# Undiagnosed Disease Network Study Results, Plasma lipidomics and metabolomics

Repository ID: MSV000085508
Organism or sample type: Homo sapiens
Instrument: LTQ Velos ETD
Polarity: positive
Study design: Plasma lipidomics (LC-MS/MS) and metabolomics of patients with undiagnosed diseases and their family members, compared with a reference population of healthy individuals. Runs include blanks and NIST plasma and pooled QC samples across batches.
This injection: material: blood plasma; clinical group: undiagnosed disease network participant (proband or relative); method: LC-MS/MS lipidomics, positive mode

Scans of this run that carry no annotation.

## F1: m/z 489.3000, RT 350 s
major, over 20%:
377.178; 376.175
moderate, 5 to 20%:
320.113; 321.116; 433.241; 375.171; 319.110
minor, up to 5%:
391.796; 432.239; 264.046

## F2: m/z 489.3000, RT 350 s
major, over 20%:
433.210; 432.260
moderate, 5 to 20%:
377.155; 376.179
minor, up to 5%:
431.341; 375.186

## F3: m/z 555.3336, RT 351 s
major, over 20%:
537.321; 487.245; 438.288
moderate, 5 to 20%:
519.446; 546.787; 465.201; 425.143; 493.122; 457.202; 472.975

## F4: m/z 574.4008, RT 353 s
major, over 20%:
452.497; 487.318; 488.418; 451.455; 431.165; 519.972; 420.467
moderate, 5 to 20%:
516.158; 509.291; 414.355

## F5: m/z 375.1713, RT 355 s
major, over 20%:
319.110; 375.173; 263.047

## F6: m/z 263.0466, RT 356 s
major, over 20%:
245.195; 165.077
moderate, 5 to 20%:
162.798; 133.177; 161.116; 221.225; 183.070; 171.201; 216.151; 204.097

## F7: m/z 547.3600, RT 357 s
major, over 20%:
487.164; 488.296
moderate, 5 to 20%:
538.413; 530.331; 529.314; 431.242
minor, up to 5%:
511.283; 489.123; 528.605; 376.179

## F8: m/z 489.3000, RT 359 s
major, over 20%:
377.179; 376.176
moderate, 5 to 20%:
321.116; 320.112; 433.240; 375.171
minor, up to 5%:
432.233; 319.111; 244.209; 378.100

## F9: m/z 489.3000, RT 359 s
major, over 20%:
433.232; 432.320
moderate, 5 to 20%:
377.180; 376.186
minor, up to 5%:
431.324; 375.182; 472.398

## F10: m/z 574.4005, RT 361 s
major, over 20%:
487.185; 488.297; 431.211; 557.297; 539.646; 481.780; 555.306
moderate, 5 to 20%:
495.122; 556.581; 478.267

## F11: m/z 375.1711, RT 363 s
major, over 20%:
319.109; 375.172; 263.047

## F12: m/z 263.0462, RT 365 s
major, over 20%:
245.123
moderate, 5 to 20%:
245.798; 151.065; 189.140; 220.944; 149.187; 161.086; 110.990; 134.950
minor, up to 5%:
133.077

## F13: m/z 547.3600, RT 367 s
major, over 20%:
529.466; 530.347; 487.321; 479.238
moderate, 5 to 20%:
528.485; 515.341; 491.237; 488.323; 511.585; 411.083

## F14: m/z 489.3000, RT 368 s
major, over 20%:
433.150; 472.262; 432.162
moderate, 5 to 20%:
377.112; 376.130; 471.260
minor, up to 5%:
431.108; 375.108; 303.161

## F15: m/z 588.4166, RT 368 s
major, over 20%:
102.127; 184.074
moderate, 5 to 20%:
375.144; 485.160; 442.295; 240.028; 118.851; 249.774
minor, up to 5%:
314.186; 217.851

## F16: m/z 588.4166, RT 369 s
major, over 20%:
570.460; 522.060; 571.345; 485.104; 490.358
moderate, 5 to 20%:
573.274; 552.695; 184.093; 346.410; 529.385

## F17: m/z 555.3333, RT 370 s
major, over 20%:
488.462; 537.240; 482.487
moderate, 5 to 20%:
487.696; 538.351; 497.144; 495.212
minor, up to 5%:
313.288; 546.777; 493.078

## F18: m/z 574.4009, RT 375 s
major, over 20%:
481.071; 556.307; 481.682; 555.399
moderate, 5 to 20%:
516.170; 537.452; 482.337; 389.251; 557.310; 515.222

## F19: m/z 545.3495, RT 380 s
major, over 20%:
527.297; 184.042
moderate, 5 to 20%:
485.205; 185.148; 487.467; 415.040; 382.840; 423.725; 494.349; 509.421

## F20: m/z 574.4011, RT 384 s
major, over 20%:
457.231; 133.085; 104.107; 555.451; 515.274; 521.138; 516.307; 133.974; 134.958; 171.099

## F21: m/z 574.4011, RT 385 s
major, over 20%:
565.272; 556.424; 516.269; 566.021; 557.442; 555.422; 515.211
moderate, 5 to 20%:
538.495; 481.012; 520.547

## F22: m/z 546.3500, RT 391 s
major, over 20%:
184.073; 185.077; 186.078
moderate, 5 to 20%:
104.107
minor, up to 5%:
546.347; 528.336; 125.000; 105.110

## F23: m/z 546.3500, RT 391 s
major, over 20%:
184.012; 528.308; 527.326; 185.011; 529.294
moderate, 5 to 20%:
186.021
minor, up to 5%:
526.392; 124.901; 486.288

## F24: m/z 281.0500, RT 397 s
major, over 20%:
263.229; 207.088; 206.115; 245.151
moderate, 5 to 20%:
205.126; 151.016; 239.103; 111.151; 149.088; 235.256

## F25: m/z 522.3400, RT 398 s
major, over 20%:
184.073; 185.077; 186.078
minor, up to 5%:
104.107; 504.335; 522.348; 458.407; 124.999; 486.402; 468.394

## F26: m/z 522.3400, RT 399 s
major, over 20%:
504.292; 184.037; 185.011; 186.033
moderate, 5 to 20%:
503.361
minor, up to 5%:
486.365; 502.307; 485.368; 457.418; 468.339

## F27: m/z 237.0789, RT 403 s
major, over 20%:
219.035; 104.141
moderate, 5 to 20%:
191.093; 179.139; 152.960; 209.191; 136.943; 171.973; 163.008; 135.142

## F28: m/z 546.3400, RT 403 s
major, over 20%:
184.073; 546.346; 104.107; 185.077; 186.078
moderate, 5 to 20%:
485.204; 105.110; 528.336; 167.980; 503.216

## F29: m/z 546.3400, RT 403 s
major, over 20%:
528.254; 527.307; 529.259; 183.990
moderate, 5 to 20%:
184.985; 485.141
minor, up to 5%:
185.979; 526.425; 403.158

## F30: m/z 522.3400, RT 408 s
major, over 20%:
184.073; 522.346; 104.107; 185.077; 186.078
moderate, 5 to 20%:
504.335; 105.110
minor, up to 5%:
106.111; 339.280; 258.111

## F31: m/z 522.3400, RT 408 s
major, over 20%:
504.282; 503.305; 184.002
moderate, 5 to 20%:
185.006; 186.016
minor, up to 5%:
502.253; 486.284; 485.363; 468.390; 458.393

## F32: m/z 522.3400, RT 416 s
major, over 20%:
184.073; 104.107; 185.077; 522.346; 186.078
moderate, 5 to 20%:
105.110; 504.336
minor, up to 5%:
339.282; 106.110; 124.999

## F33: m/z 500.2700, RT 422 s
major, over 20%:
457.232
moderate, 5 to 20%:
439.222
minor, up to 5%:
337.274; 145.998; 164.008; 120.966; 377.266; 359.256; 195.003

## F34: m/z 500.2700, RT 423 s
major, over 20%:
439.220; 457.229
moderate, 5 to 20%:
482.206
minor, up to 5%:
377.281; 483.284

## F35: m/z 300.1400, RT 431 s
major, over 20%:
300.142; 283.266; 282.219
moderate, 5 to 20%:
272.243; 240.024; 203.208
minor, up to 5%:
209.937; 241.191; 195.930; 254.192

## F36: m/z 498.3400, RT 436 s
major, over 20%:
184.073; 185.077; 186.078
minor, up to 5%:
498.345; 104.107; 480.337; 125.000; 105.110

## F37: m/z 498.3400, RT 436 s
major, over 20%:
480.285; 184.012; 185.024; 186.008; 479.305
minor, up to 5%:
478.273; 124.990

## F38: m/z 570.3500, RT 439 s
major, over 20%:
184.073; 104.107
moderate, 5 to 20%:
570.355; 552.345; 510.268; 511.270
minor, up to 5%:
133.086; 258.110; 125.000; 146.982

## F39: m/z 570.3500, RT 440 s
major, over 20%:
552.292; 553.375
moderate, 5 to 20%:
184.007; 371.155; 511.248
minor, up to 5%:
510.240; 509.453

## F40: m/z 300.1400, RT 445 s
major, over 20%:
282.181; 283.202
moderate, 5 to 20%:
240.191; 116.017; 182.056; 90.026; 186.206; 126.077; 265.185; 240.952

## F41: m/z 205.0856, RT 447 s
major, over 20%:
205.086
moderate, 5 to 20%:
116.054

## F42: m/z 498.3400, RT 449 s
major, over 20%:
184.073; 104.107; 185.077; 498.345; 186.078
moderate, 5 to 20%:
105.110; 480.335
minor, up to 5%:
479.332; 315.280; 106.110

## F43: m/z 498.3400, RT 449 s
major, over 20%:
480.281; 479.298; 184.002
moderate, 5 to 20%:
185.013; 104.031; 186.018; 478.373
minor, up to 5%:
105.058

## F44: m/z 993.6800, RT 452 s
major, over 20%:
184.073; 497.343; 104.107; 498.346; 496.340
moderate, 5 to 20%:
185.077; 105.110; 479.333; 478.330; 186.078

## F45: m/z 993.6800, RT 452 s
major, over 20%:
497.315; 496.336; 498.274; 600.414; 601.397
moderate, 5 to 20%:
479.332; 599.431; 478.335; 480.319; 511.302

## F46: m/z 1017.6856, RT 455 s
major, over 20%:
184.073; 496.340
moderate, 5 to 20%:
104.107; 522.356
minor, up to 5%:
478.330; 125.000; 504.345; 258.110

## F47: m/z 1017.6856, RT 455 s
major, over 20%:
496.279; 522.251; 625.423
moderate, 5 to 20%:
478.274; 504.274; 510.301; 536.287; 679.366
minor, up to 5%:
958.480; 520.340

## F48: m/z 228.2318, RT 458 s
major, over 20%:
211.224; 193.224
moderate, 5 to 20%:
88.107; 210.229; 111.120; 182.148; 185.854; 114.131
minor, up to 5%:
133.941; 169.221

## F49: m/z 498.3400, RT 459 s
major, over 20%:
184.073; 104.107; 185.077; 498.345; 186.078
moderate, 5 to 20%:
105.110; 480.334
minor, up to 5%:
106.111; 315.279; 421.256

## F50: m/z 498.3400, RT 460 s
major, over 20%:
480.256; 479.285; 184.015
moderate, 5 to 20%:
185.006; 185.995; 104.023
minor, up to 5%:
478.286; 105.042

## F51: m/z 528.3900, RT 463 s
major, over 20%:
184.073; 104.107
moderate, 5 to 20%:
510.383; 340.127; 388.479; 175.892; 411.296; 167.090

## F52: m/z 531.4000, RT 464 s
major, over 20%:
184.073; 104.107; 185.077; 531.406; 186.078
moderate, 5 to 20%:
105.110; 513.394
minor, up to 5%:
348.340; 125.000; 347.336

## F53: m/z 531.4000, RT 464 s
major, over 20%:
513.372; 512.413
moderate, 5 to 20%:
184.036; 185.044; 186.041
minor, up to 5%:
511.397; 390.337

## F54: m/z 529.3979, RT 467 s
major, over 20%:
184.073; 104.107; 185.077
moderate, 5 to 20%:
512.392; 105.110
minor, up to 5%:
258.110; 347.338; 125.000

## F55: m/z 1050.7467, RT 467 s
major, over 20%:
184.073; 104.107; 529.400; 522.356
moderate, 5 to 20%:
511.389; 504.346
minor, up to 5%:
258.110; 125.000; 346.333; 339.290

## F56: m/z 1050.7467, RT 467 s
major, over 20%:
522.248; 529.311; 625.366; 632.399
moderate, 5 to 20%:
504.250; 511.277; 543.294; 536.277
minor, up to 5%:
528.383; 523.260

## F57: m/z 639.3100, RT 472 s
major, over 20%:
583.249; 527.187; 582.247
moderate, 5 to 20%:
639.312; 526.184; 394.090; 395.092
minor, up to 5%:
393.087; 338.028; 337.024

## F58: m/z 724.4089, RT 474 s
major, over 20%:
638.255; 637.251; 582.251; 706.463; 677.203; 668.341; 659.330; 398.921
moderate, 5 to 20%:
647.403; 680.371

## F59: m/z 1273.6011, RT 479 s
major, over 20%:
581.243; 637.307
moderate, 5 to 20%:
525.180; 393.084; 337.025
minor, up to 5%:
877.587; 688.141; 410.850; 214.161; 801.287

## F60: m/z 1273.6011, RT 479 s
major, over 20%:
637.200; 581.153
moderate, 5 to 20%:
525.089
minor, up to 5%:
469.040
